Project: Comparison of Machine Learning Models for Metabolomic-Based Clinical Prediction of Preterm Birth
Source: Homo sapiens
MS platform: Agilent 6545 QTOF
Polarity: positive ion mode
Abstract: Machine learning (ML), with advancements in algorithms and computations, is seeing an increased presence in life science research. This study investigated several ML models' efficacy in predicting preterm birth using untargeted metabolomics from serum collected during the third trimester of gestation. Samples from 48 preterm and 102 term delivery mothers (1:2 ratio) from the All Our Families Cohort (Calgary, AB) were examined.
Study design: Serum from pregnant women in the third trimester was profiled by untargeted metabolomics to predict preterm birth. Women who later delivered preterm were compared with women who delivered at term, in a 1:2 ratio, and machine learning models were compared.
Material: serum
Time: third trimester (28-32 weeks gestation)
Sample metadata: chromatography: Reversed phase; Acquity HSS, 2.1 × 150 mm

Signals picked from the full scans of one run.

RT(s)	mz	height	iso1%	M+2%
278	227.089	1.3e3	-	-
278	104.044	8.8e2	-	-
278	265.103	8.6e2	-	-
278	58.065	6.7e2	-	-
278	968.554	6.4e2	70	-
278	124.036	6.0e2	-	-
278	239.088	3.3e3	13	-
278	144.549	7.2e2	-	-
278	694.892	6.2e2	-	-
279	225.073	2.7e3	11	-
279	652.881	7.6e2	-	-
279	221.077	2.0e3	15	-
279	451.249	1.6e3	-	-
279	663.874	1.5e3	82	-
279	203.044	1.3e3	-	-
279	672.878	1.2e3	-	-
279	469.277	1.1e3	-	-
279	641.891	7.2e2	109	-
279	842.475	6.4e2	-	-
280	719.408	1.7e3	-	-
280	615.346	6.3e2	-	-
280	192.101	6.1e2	-	-
280	243.113	8.8e2	-	-
280	195.099	3.2e3	-	-
280	199.028	1.1e3	-	-
281	205.044	2.2e3	-	-
281	120.531	1.2e3	-	-
281	720.411	9.2e2	-	-
281	143.070	6.1e2	-	-
281	207.099	3.9e3	11	-
281	233.114	7.7e2	-	-
281	400.219	7.0e2	-	-
282	350.224	1.3e3	46	-
282	369.197	6.8e2	-	-
282	697.424	8.6e2	61	-
282	283.006	6.0e2	-	-
282	283.151	4.6e3	12	-
282	267.120	4.2e3	15	-
282	163.549	2.0e3	16	-
282	211.057	1.2e3	-	-
282	471.736	1.2e3	52	-
282	244.084	9.4e2	-	-
282	671.875	7.1e2	97	-
282	261.157	6.7e2	-	-
282	291.080	6.7e2	-	-
282	716.407	6.2e2	-	-
283	257.135	2.3e3	-	-
283	728.413	1.6e3	67	-
283	143.036	9.0e2	-	-
283	622.355	8.8e2	-	-
283	250.143	8.0e2	-	-
283	213.073	6.5e2	-	-
283	386.203	3.6e3	21	-
283	699.440	1.4e3	-	-
283	357.117	7.3e2	-	-
283	784.949	6.1e2	-	-
283	783.946	1.6e3	82	-
283	719.909	1.2e3	30	-
283	587.336	8.5e2	43	-
283	838.978	7.4e2	-	-
283	91.054	7.2e2	-	-
283	559.263	7.0e2	-	-
283	734.420	6.4e2	53	-
283	625.300	6.0e2	-	-
284	103.054	3.1e3	-	-
284	569.313	2.7e3	23	-
284	782.944	8.6e2	-	-
284	733.422	6.9e2	-	-
284	268.151	6.5e2	-	-
284	805.960	6.3e2	-	-
284	830.476	1.6e3	68	-
284	774.942	1.2e3	116	-
284	283.114	1.2e3	-	-
284	219.098	9.4e2	-	-
284	840.484	7.0e2	-	-
284	726.414	6.9e2	79	-
285	727.410	9.5e2	76	-
285	783.444	7.7e2	-	-
285	806.460	7.5e2	-	-
285	657.839	1.1e3	-	-
285	323.121	7.0e2	-	-
285	677.397	3.4e3	36	13
285	839.982	1.1e3	27	-
285	657.588	7.2e2	104	-
286	238.143	8.5e2	-	-
286	406.260	6.9e2	-	-
286	383.129	2.1e3	15	-
286	427.740	6.3e2	55	-
286	592.344	1.1e3	42	-
287	839.480	1.4e3	-	-
287	789.463	1.0e3	-	-
287	495.275	8.7e2	-	-
287	255.120	4.2e3	14	-
287	861.995	6.9e2	-	-
287	643.370	6.7e2	-	-
287	126.091	1.6e3	-	-
287	239.088	1.5e3	-	-
287	414.234	1.3e3	-	-
287	251.174	1.0e3	-	-
287	416.749	7.3e2	57	-
287	835.493	5.9e2	-	-
288	391.192	1.8e3	19	-
288	685.101	9.4e2	48	-
288	642.870	7.2e2	-	-
288	895.516	1.2e3	-	-
288	405.758	1.2e3	-	-
288	345.150	9.5e2	-	-
288	792.199	6.9e2	-	-
288	684.852	6.6e2	-	-
289	139.075	4.1e3	9	-
289	685.354	1.0e3	-	-
289	791.997	7.7e2	-	-
289	949.548	7.4e2	-	-
289	211.143	6.1e2	-	-
289	306.205	2.4e3	19	-
289	753.938	7.3e2	-	-
289	161.057	6.5e2	-	-
289	253.140	6.3e2	-	-
289	165.088	4.3e3	9	-
289	269.135	3.7e3	-	-
289	895.014	1.2e3	-	-
289	215.125	1.1e3	-	-
289	197.078	1.0e3	-	-
289	886.010	1.0e3	137	-
289	698.405	9.5e2	-	-
290	251.124	2.1e3	-	-
290	942.546	9.2e2	-	-
290	219.060	1.0e3	-	-
290	894.013	7.8e2	99	-
290	127.538	7.5e2	-	-
290	917.526	7.0e2	-	-
290	249.109	3.1e3	11	-
290	95.085	1.2e3	-	-
290	580.345	1.2e3	39	-
290	613.338	1.1e3	36	-
290	318.164	9.9e2	-	-
290	191.067	8.1e2	-	-
290	698.904	6.8e2	-	-
290	105.070	6.4e2	-	-
290	219.122	6.0e2	-	-
291	224.125	2.0e3	-	-
291	950.548	1.3e3	49	-
291	213.043	8.2e2	-	-
291	455.261	7.4e2	-	-
291	184.133	7.3e2	-	-
291	846.988	6.6e2	-	-
291	517.327	6.2e2	-	-
291	845.489	5.9e2	-	-
291	123.080	2.3e3	-	-
291	172.133	1.1e3	-	-
291	140.546	9.8e2	-	-
291	318.177	9.1e2	-	-
291	754.438	8.2e2	-	-
291	183.100	7.5e2	-	-
291	837.984	7.2e2	131	-
291	203.065	6.2e2	-	-
291	201.111	2.1e3	-	-
291	538.808	1.4e3	27	-
291	151.075	1.2e3	-	-
291	263.085	7.5e2	-	-
291	137.059	7.0e2	-	-
291	109.101	6.7e2	-	-
291	247.054	6.4e2	-	-
291	655.733	6.1e2	-	-
292	957.573	2.7e3	56	-
292	788.465	1.8e3	-	-
292	942.046	9.8e2	42	-
292	950.047	6.5e2	-	-
292	416.283	6.1e2	-	-
292	846.506	3.9e3	43	-
292	225.109	3.6e3	-	-
292	483.274	1.3e3	59	-
292	951.050	1.0e3	-	-
292	472.283	7.9e2	-	-
292	323.122	7.0e2	-	-
292	202.121	7.0e2	-	-
292	837.483	6.7e2	-	-
292	297.179	6.4e2	-	-
292	212.125	9.6e2	-	-
292	997.078	7.0e2	-	-
292	902.522	6.9e2	-	-
293	461.292	1.2e3	56	-
293	941.544	1.2e3	-	-
293	229.104	3.3e3	11	-
293	352.164	3.1e3	20	-
294	649.876	1.4e3	-	-
294	372.224	1.0e3	-	-
294	315.137	7.4e2	-	-
294	998.081	6.5e2	77	-
294	181.083	4.6e3	18	-
294	257.135	6.7e2	-	-
294	809.472	7.4e2	87	-
295	317.155	1.7e3	-	-
295	997.579	1.1e3	48	-
295	239.124	3.3e3	12	-
295	650.380	1.3e3	-	-
295	539.310	1.3e3	-	-
295	703.413	1.1e3	64	-
295	527.817	7.7e2	84	-
295	516.826	1.1e3	-	-
